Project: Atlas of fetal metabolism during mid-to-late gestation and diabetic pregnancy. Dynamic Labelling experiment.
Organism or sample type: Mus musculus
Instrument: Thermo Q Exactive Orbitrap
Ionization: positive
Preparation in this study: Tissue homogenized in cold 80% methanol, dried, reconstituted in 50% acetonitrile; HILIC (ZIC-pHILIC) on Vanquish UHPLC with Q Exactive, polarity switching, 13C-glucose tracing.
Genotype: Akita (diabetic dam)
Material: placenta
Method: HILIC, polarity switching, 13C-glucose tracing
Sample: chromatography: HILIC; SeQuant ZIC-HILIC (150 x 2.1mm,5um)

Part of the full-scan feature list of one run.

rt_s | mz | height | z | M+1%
1371 | 742.7542 | 2.4e4 | - | -
1371 | 605.7907 | 2.4e4 | - | -
1371 | 667.7911 | 2.3e4 | - | -
1371 | 393.8627 | 2.3e4 | - | -
1371 | 826.7367 | 2.1e4 | - | -
1371 | 256.0580 | 2.1e4 | - | -
1371 | 413.8587 | 2.1e4 | - | -
1371 | 656.7996 | 2.1e4 | - | -
1371 | 687.7995 | 2.1e4 | - | -
1371 | 654.8270 | 2.0e4 | - | -
1371 | 420.8653 | 2.0e4 | - | -
1371 | 603.8176 | 1.9e4 | - | -
1371 | 760.7913 | 1.8e4 | - | -
1371 | 378.9038 | 1.7e4 | - | -
1371 | 740.7809 | 1.6e4 | - | -
1371 | 594.8002 | 1.5e4 | - | -
1371 | 844.7722 | 1.5e4 | - | -
1371 | 906.7739 | 1.5e4 | - | -
1371 | 625.7830 | 1.4e4 | - | -
1371 | 634.8184 | 1.4e4 | - | -
1371 | 822.7912 | 1.4e4 | - | -
1371 | 824.7634 | 1.4e4 | - | -
1371 | 751.7731 | 1.3e4 | - | -
1371 | 729.7901 | 1.3e4 | - | -
1371 | 316.9036 | 1.3e4 | - | -
1371 | 188.1751 | 1.1e4 | - | -
1371 | 928.7528 | 1.1e4 | - | -
1371 | 115.0502 | 1.1e4 | - | -
1371 | 72.0449 | 1.0e4 | - | -
1371 | 870.6980 | 8.7e3 | - | -
1371 | 716.8262 | 8.5e3 | - | -
1371 | 623.8269 | 8.4e3 | - | -
1371 | 548.8623 | 7.9e3 | - | -
1371 | 954.6795 | 7.0e3 | - | -
1371 | 99.0442 | 5.6e3 | - | -
1374 | 144.9270 | 7.9e4 | - | -
1374 | 252.9274 | 7.4e4 | - | -
1374 | 166.9745 | 7.2e4 | - | -
1374 | 508.8449 | 5.4e4 | - | -
1374 | 296.9170 | 5.2e4 | - | -
1374 | 314.9015 | 4.5e4 | - | -
1374 | 486.8626 | 4.0e4 | - | -
1374 | 358.8911 | 3.3e4 | - | -
1374 | 286.9271 | 3.2e4 | - | -
1374 | 74.0605 | 2.5e4 | - | -
1374 | 144.9926 | 2.0e4 | - | -
1374 | 127.9695 | 2.0e4 | - | -
1374 | 354.8937 | 2.0e4 | - | -
1374 | 464.8810 | 1.7e4 | - | -
1374 | 87.0556 | 1.3e4 | - | -
1374 | 718.7991 | 1.1e4 | - | -
1374 | 888.7359 | 1.0e4 | - | -
1374 | 145.9796 | 9.9e3 | - | -
1374 | 97.0762 | 8.4e3 | - | -
1374 | 139.9870 | 6.6e3 | - | -
1378 | 113.0709 | 1.8e4 | - | -
1378 | 206.9426 | 1.7e4 | - | -
1378 | 272.9139 | 1.3e4 | - | -
1378 | 234.9046 | 1.2e4 | - | -
1378 | 127.0751 | 1.1e4 | - | -
1378 | 402.0142 | 1.0e4 | - | -
1378 | 202.9454 | 7.8e3 | - | -
1381 | 383.2158 | 8.6e4 | 1 | 19
1381 | 234.1843 | 8.5e4 | - | -
1381 | 319.2829 | 7.6e4 | - | -
1381 | 220.1324 | 7.4e4 | - | -
1381 | 353.2055 | 7.2e4 | 1 | 23
1381 | 161.0956 | 6.9e4 | - | -
1381 | 279.1579 | 6.9e4 | - | -
1381 | 296.9249 | 6.5e4 | - | -
1381 | 400.2425 | 5.9e4 | 1 | 23
1381 | 199.1686 | 5.9e4 | - | -
1381 | 107.0703 | 5.4e4 | - | -
1381 | 151.0960 | 5.4e4 | - | -
1381 | 218.9480 | 5.3e4 | - | -
1381 | 301.1396 | 4.9e4 | - | -
1381 | 314.3039 | 4.9e4 | - | -
1381 | 252.0242 | 4.5e4 | - | -
1381 | 193.1330 | 4.3e4 | - | -
1381 | 296.0503 | 4.2e4 | - | -
1381 | 286.2729 | 4.0e4 | - | -
1381 | 375.1873 | 3.6e4 | - | -
1381 | 294.2051 | 3.4e4 | - | -
1381 | 415.2095 | 3.4e4 | - | -
1381 | 111.1168 | 3.3e4 | - | -
1381 | 283.1641 | 3.3e4 | - | -
1381 | 219.0983 | 3.2e4 | - | -
1381 | 329.0034 | 3.2e4 | - | -
1381 | 428.2026 | 3.1e4 | - | -
1381 | 335.1948 | 2.9e4 | - | -
1381 | 327.0066 | 2.8e4 | - | -
1381 | 198.0003 | 2.6e4 | - | -
1381 | 212.1638 | 2.6e4 | - | -
1381 | 315.2514 | 2.4e4 | - | -
1381 | 340.3194 | 2.4e4 | - | -
1381 | 249.1839 | 2.2e4 | - | -
1381 | 406.2204 | 2.2e4 | - | -
1381 | 89.0600 | 2.1e4 | - | -
1381 | 362.0215 | 2.1e4 | - | -
1381 | 177.0541 | 2.1e4 | - | -
1381 | 317.9959 | 2.0e4 | - | -
1381 | 370.2318 | 2.0e4 | - | -
1381 | 227.1998 | 2.0e4 | - | -
1381 | 203.1060 | 1.9e4 | - | -
1381 | 240.9297 | 1.9e4 | - | -
1381 | 139.1114 | 1.8e4 | - | -
1381 | 335.1562 | 1.7e4 | - | -
1381 | 141.0906 | 1.7e4 | - | -
1381 | 357.9882 | 1.6e4 | - | -
1381 | 151.1114 | 1.6e4 | - | -
1381 | 213.1839 | 1.6e4 | - | -
1381 | 121.1011 | 1.6e4 | - | -
1381 | 255.2308 | 1.5e4 | - | -
1381 | 241.2153 | 1.5e4 | - | -
1381 | 127.1115 | 1.4e4 | - | -
1381 | 191.1635 | 1.3e4 | - | -
1381 | 135.1163 | 1.3e4 | - | -
1381 | 178.9557 | 1.2e4 | - | -
1381 | 164.9296 | 1.0e4 | - | -
1381 | 195.1373 | 1.0e4 | - | -
1381 | 262.9116 | 9.9e3 | - | -
1381 | 169.1218 | 9.7e3 | - | -
1381 | 185.1531 | 9.6e3 | - | -
1381 | 284.9192 | 9.3e3 | - | -
1381 | 157.0848 | 6.8e3 | - | -
1385 | 194.1143 | 8.2e4 | - | -
1385 | 238.1792 | 7.3e4 | - | -
1385 | 95.0605 | 7.2e4 | - | -
1385 | 158.1535 | 7.2e4 | - | -
1385 | 335.1237 | 6.8e4 | - | -
1385 | 173.1167 | 6.2e4 | - | -
1385 | 95.0857 | 5.9e4 | - | -
1385 | 163.0748 | 5.7e4 | - | -
1385 | 146.9799 | 4.9e4 | - | -
1385 | 211.1685 | 4.7e4 | - | -
1385 | 318.2987 | 4.4e4 | - | -
1385 | 117.0698 | 4.4e4 | - | -
1385 | 153.0905 | 4.2e4 | - | -
1385 | 170.1170 | 4.1e4 | - | -
1385 | 193.1581 | 4.0e4 | - | -
1385 | 280.2623 | 3.3e4 | - | -
1385 | 135.0800 | 3.2e4 | - | -
1385 | 272.2572 | 2.9e4 | - | -
1385 | 175.1476 | 2.7e4 | - | -
1385 | 119.0854 | 2.6e4 | - | -
1385 | 125.0961 | 2.6e4 | - | -
1385 | 137.0955 | 2.5e4 | - | -
1385 | 142.1223 | 2.5e4 | - | -
1385 | 156.1378 | 2.4e4 | - | -
1385 | 214.1793 | 2.4e4 | - | -
1385 | 200.1638 | 2.2e4 | - | -
1385 | 186.1846 | 2.2e4 | - | -
1385 | 123.1167 | 2.1e4 | - | -
1385 | 198.1846 | 2.1e4 | - | -
1385 | 111.0805 | 2.1e4 | - | -
1385 | 121.9659 | 2.0e4 | - | -
1385 | 107.0856 | 1.9e4 | - | -
1385 | 166.0858 | 1.9e4 | - | -
1385 | 197.1530 | 1.7e4 | - | -
1385 | 226.1793 | 1.6e4 | - | -
1385 | 256.2262 | 1.5e4 | - | -
1385 | 209.1530 | 1.5e4 | - | -
1385 | 183.1011 | 1.4e4 | - | -
1385 | 152.1065 | 1.2e4 | - | -
1385 | 133.1006 | 1.1e4 | - | -
1385 | 183.1374 | 9.6e3 | - | -
1385 | 123.9641 | 9.2e3 | - | -
1385 | 243.1482 | 8.6e3 | - | -
1385 | 93.0701 | 8.3e3 | - | -
1385 | 423.9594 | 7.8e3 | - | -
1385 | 128.9678 | 7.8e3 | - | -
1388 | 310.3090 | 7.6e4 | - | -
1388 | 282.2779 | 7.0e4 | - | -
1388 | 360.3219 | 5.6e4 | - | -
1388 | 228.2313 | 4.5e4 | - | -
1388 | 125.0709 | 3.9e4 | - | -
1388 | 210.1846 | 3.5e4 | - | -
1388 | 327.0765 | 3.2e4 | - | -
1388 | 200.2002 | 3.0e4 | - | -
1388 | 172.1690 | 2.4e4 | - | -
1388 | 162.9529 | 2.2e4 | - | -
1388 | 169.1330 | 1.7e4 | - | -
1388 | 154.1221 | 1.7e4 | - | -
1388 | 209.0591 | 1.6e4 | - | -
1388 | 144.1380 | 1.5e4 | - | -
1388 | 151.0861 | 1.4e4 | - | -
1388 | 166.1222 | 1.1e4 | - | -
1388 | 126.0548 | 8.1e3 | - | -
1391 | 122.0962 | 5.2e4 | - | -
1391 | 295.0692 | 4.1e4 | - | -
1391 | 112.1080 | 1.9e4 | - | -
1391 | 180.1014 | 1.1e4 | - | -
1391 | 352.8985 | 9.1e3 | - | -
1391 | 136.1118 | 6.8e3 | - | -
1391 | 154.0527 | 5.5e3 | - | -
1394 | 113.1090 | 1.3e4 | - | -
1394 | 561.8264 | 6.5e3 | - | -
1394 | 484.8934 | 6.4e3 | - | -
1394 | 484.8416 | 5.5e3 | - | -
1394 | 96.0639 | 4.8e3 | - | -
1398 | 680.4776 | 7.7e4 | 1 | 48
1398 | 685.4326 | 3.1e4 | 1 | 55
1398 | 158.0959 | 1.6e4 | - | -
1398 | 369.3824 | 1.6e4 | 1 | 28
1398 | 583.8086 | 9.2e3 | - | -
1398 | 435.8536 | 6.5e3 | - | -
1398 | 716.8264 | 5.1e3 | - | -
1398 | 687.7990 | 5.0e3 | - | -
1398 | 212.9352 | 4.2e3 | - | -
1401 | 246.2418 | 7.4e4 | 1 | 15
1401 | 274.2729 | 5.9e4 | - | -
1401 | 168.0684 | 4.6e4 | - | -
1401 | 218.2108 | 2.4e4 | - | -
1401 | 341.3512 | 1.5e4 | - | -
1401 | 144.0804 | 1.2e4 | - | -
1401 | 594.8002 | 7.7e3 | - | -
1401 | 487.8399 | 6.6e3 | - | -
1401 | 73.7161 | 5.4e3 | - | -
1401 | 762.7630 | 4.8e3 | - | -
1401 | 409.1424 | 4.8e3 | - | -
1401 | 552.3883 | 4.7e3 | - | -
1401 | 184.0633 | 4.6e3 | - | -
1401 | 382.8772 | 4.2e3 | - | -
1401 | 143.0810 | 4.2e3 | - | -
1401 | 283.1018 | 4.0e3 | - | -
1405 | 313.3200 | 1.7e4 | - | -
1405 | 145.0756 | 1.7e4 | - | -
1405 | 285.2889 | 8.9e3 | - | -
1405 | 667.7902 | 7.5e3 | - | -
1405 | 548.8627 | 3.9e3 | - | -
1405 | 581.8352 | 3.5e3 | - | -
1405 | 446.4240 | 3.2e3 | - | -
1408 | 232.0397 | 8.4e3 | - | -
1412 | 512.5017 | 6.8e3 | - | -
1412 | 603.8173 | 5.5e3 | - | -
1412 | 625.7840 | 5.4e3 | - | -
1412 | 132.1015 | 4.3e3 | - | -
1412 | 793.7639 | 3.2e3 | - | -
1412 | 573.9493 | 2.9e3 | - | -
1415 | 647.4563 | 1.5e4 | 1 | 42
1415 | 140.0679 | 4.9e3 | - | -
1415 | 88.0396 | 3.5e3 | - | -
1415 | 80.0249 | 3.2e3 | - | -
1419 | 540.5329 | 6.3e3 | - | -
1419 | 738.8081 | 4.4e3 | - | -
1419 | 148.0963 | 3.6e3 | - | -
1419 | 150.0909 | 2.8e3 | - | -
1422 | 146.1172 | 4.2e3 | - | -
1426 | 112.1087 | 1.9e4 | - | -
1426 | 126.0550 | 3.9e3 | - | -
1429 | 413.0115 | 1.3e4 | 1 | 23
1429 | 156.0416 | 9.8e3 | - | -
1429 | 171.1011 | 3.4e3 | - | -
1429 | 139.0860 | 3.3e3 | - | -
1429 | 157.0851 | 3.2e3 | - | -
1429 | 115.0866 | 2.5e3 | - | -
1432 | 90.0916 | 4.3e4 | - | -
1432 | 112.1079 | 2.5e4 | - | -
1432 | 446.9989 | 3.8e3 | - | -
1436 | 369.0219 | 7.6e4 | 1 | 19
1436 | 729.7902 | 4.0e3 | - | -
1436 | 400.8360 | 2.7e3 | - | -
1436 | 102.9744 | 2.7e3 | - | -
1436 | 319.2831 | 2.5e3 | - | -
1439 | 241.2154 | 3.4e3 | - | -
1443 | 156.1097 | 3.8e3 | - | -
1443 | 334.8643 | 3.2e3 | - | -
1446 | 120.0555 | 3.5e3 | - | -
1446 | 163.1153 | 2.7e3 | - | -
1449 | 242.2833 | 3.6e3 | - | -
1449 | 438.3770 | 2.9e3 | - | -
1453 | 225.1842 | 3.4e3 | - | -
1453 | 137.0247 | 3.3e3 | - | -
1453 | 141.1382 | 3.2e3 | - | -
1459 | 160.9009 | 4.8e3 | - | -
1459 | 138.0908 | 3.4e3 | - | -
1463 | 234.9124 | 8.1e3 | - | -
1463 | 645.8086 | 3.9e3 | - | -
1463 | 128.9326 | 3.0e3 | - | -
1466 | 572.8030 | 4.0e3 | - | -
1466 | 215.1636 | 3.1e3 | - | -
1466 | 136.1046 | 3.1e3 | - | -
1466 | 272.2573 | 3.0e3 | - | -
1466 | 800.8085 | 2.4e3 | - | -
1466 | 153.1019 | 2.1e3 | - | -
1470 | 550.8353 | 3.7e3 | - | -
1470 | 157.0848 | 3.1e3 | - | -
1470 | 179.1061 | 3.0e3 | - | -
1470 | 500.8232 | 2.5e3 | - | -
1473 | 128.9493 | 3.4e4 | - | -
1473 | 204.1224 | 3.0e3 | - | -
1473 | 447.3454 | 2.7e3 | - | -
1473 | 136.0865 | 2.7e3 | - | -
1473 | 149.0261 | 2.5e3 | - | -
1477 | 113.1180 | 5.5e3 | - | -
1477 | 226.1066 | 3.6e3 | - | -
1477 | 228.1225 | 3.4e3 | - | -
1477 | 824.7631 | 3.0e3 | - | -
1477 | 88.0396 | 2.6e3 | - | -
1477 | 178.1333 | 2.5e3 | - | -
1477 | 424.3614 | 2.4e3 | - | -
1480 | 165.0906 | 2.7e3 | - | -
1480 | 134.0710 | 2.7e3 | - | -
1480 | 118.0683 | 2.5e3 | - | -
1483 | 884.7893 | 3.0e3 | - | -
1483 | 398.8834 | 2.5e3 | - | -
1487 | 762.7624 | 4.3e3 | - | -
1487 | 448.8487 | 3.9e3 | - | -
1487 | 171.1010 | 3.8e3 | - | -
1487 | 815.7447 | 3.1e3 | - | -
1487 | 199.0959 | 3.1e3 | - | -
1487 | 132.0650 | 3.0e3 | - | -
1487 | 331.0008 | 2.7e3 | - | -
1487 | 197.1167 | 2.6e3 | - | -
1487 | 336.3248 | 2.6e3 | - | -
1487 | 177.1267 | 2.5e3 | - | -
1491 | 112.1196 | 5.2e3 | - | -
1491 | 659.7755 | 3.5e3 | - | -
1491 | 288.1430 | 2.9e3 | - | -
1491 | 529.9227 | 2.6e3 | - | -
1494 | 149.0958 | 3.4e3 | - | -
1494 | 554.8124 | 3.2e3 | - | -
1497 | 866.7249 | 4.1e3 | - | -
1497 | 249.1841 | 3.3e3 | - | -
1497 | 185.1168 | 3.2e3 | - | -
1497 | 200.2004 | 2.6e3 | - | -
1501 | 700.7639 | 3.7e3 | - | -
1501 | 157.0855 | 3.4e3 | - | -
1501 | 96.0446 | 3.3e3 | - | -
1501 | 255.2308 | 2.9e3 | - | -
1501 | 319.8939 | 2.8e3 | - | -
1501 | 813.7720 | 2.8e3 | - | -
1501 | 150.0908 | 2.5e3 | - | -
1504 | 90.0916 | 3.5e4 | - | -
1504 | 252.9963 | 3.1e3 | - | -
1504 | 336.1792 | 2.5e3 | - | -
1504 | 105.0740 | 2.3e3 | - | -
1511 | 866.7574 | 4.0e3 | - | -
1511 | 121.0281 | 3.3e3 | - | -
1511 | 120.0555 | 3.3e3 | - | -
1511 | 280.1614 | 3.0e3 | - | -
1511 | 275.2569 | 2.6e3 | - | -
1511 | 96.0807 | 2.5e3 | - | -
1515 | 771.7815 | 4.0e3 | - | -
1515 | 361.0318 | 3.1e3 | - | -
1515 | 372.0256 | 2.8e3 | - | -
1515 | 108.0446 | 2.4e3 | - | -
1522 | 413.8586 | 3.7e3 | - | -
1522 | 170.9498 | 3.3e3 | - | -
1522 | 432.2785 | 3.2e3 | - | -
1522 | 327.3356 | 3.1e3 | - | -
1522 | 541.3972 | 2.8e3 | - | -
1522 | 447.3460 | 2.6e3 | - | -
1522 | 206.0662 | 2.5e3 | - | -
1522 | 888.7369 | 2.3e3 | - | -
1525 | 112.1249 | 5.7e3 | - | -
1525 | 729.7902 | 3.7e3 | - | -
1525 | 482.4030 | 3.6e3 | - | -
1525 | 129.0908 | 3.5e3 | - | -
1525 | 137.0246 | 3.1e3 | - | -
1525 | 128.9317 | 3.0e3 | - | -
1528 | 157.0855 | 3.5e3 | - | -
1528 | 321.0398 | 3.1e3 | - | -
1532 | 112.1080 | 3.5e4 | - | -
1532 | 128.9630 | 5.6e3 | - | -
1532 | 659.7752 | 3.7e3 | - | -
1532 | 718.7996 | 2.8e3 | - | -
1535 | 128.9482 | 3.6e4 | - | -
1535 | 128.9388 | 6.1e3 | - | -
1535 | 112.1000 | 5.7e3 | - | -
1535 | 815.7454 | 3.9e3 | - | -
1535 | 678.7683 | 3.7e3 | - | -
1535 | 507.9778 | 3.7e3 | - | -
1535 | 689.7720 | 3.6e3 | - | -
1535 | 299.3045 | 3.3e3 | - | -
1539 | 844.7716 | 4.3e3 | - | -
1539 | 158.0959 | 2.7e3 | - | -
1542 | 634.8173 | 3.8e3 | - | -
1542 | 228.1223 | 3.8e3 | - | -
1542 | 153.1019 | 3.0e3 | - | -
1542 | 261.1587 | 2.5e3 | - | -
1542 | 968.7725 | 2.5e3 | - | -
1545 | 144.9270 | 5.0e4 | - | -
1545 | 910.7179 | 4.5e3 | - | -
1545 | 251.1997 | 3.4e3 | - | -
1549 | 144.9817 | 4.3e4 | - | -
1549 | 625.7998 | 5.8e3 | - | -
1549 | 128.9643 | 4.2e3 | - | -
1549 | 773.7534 | 3.6e3 | - | -
1549 | 835.7542 | 3.3e3 | - | -
1549 | 510.3975 | 3.3e3 | - | -
1549 | 102.9744 | 2.6e3 | - | -
1549 | 105.0740 | 2.4e3 | - | -
1552 | 354.2089 | 3.2e3 | - | -
1552 | 129.0519 | 2.6e3 | - | -
1552 | 185.1168 | 2.4e3 | - | -
1555 | 90.0916 | 3.8e4 | 1 | 6
1555 | 230.2471 | 2.3e4 | - | -
1555 | 848.7171 | 3.7e3 | - | -
1555 | 112.1284 | 2.9e3 | - | -
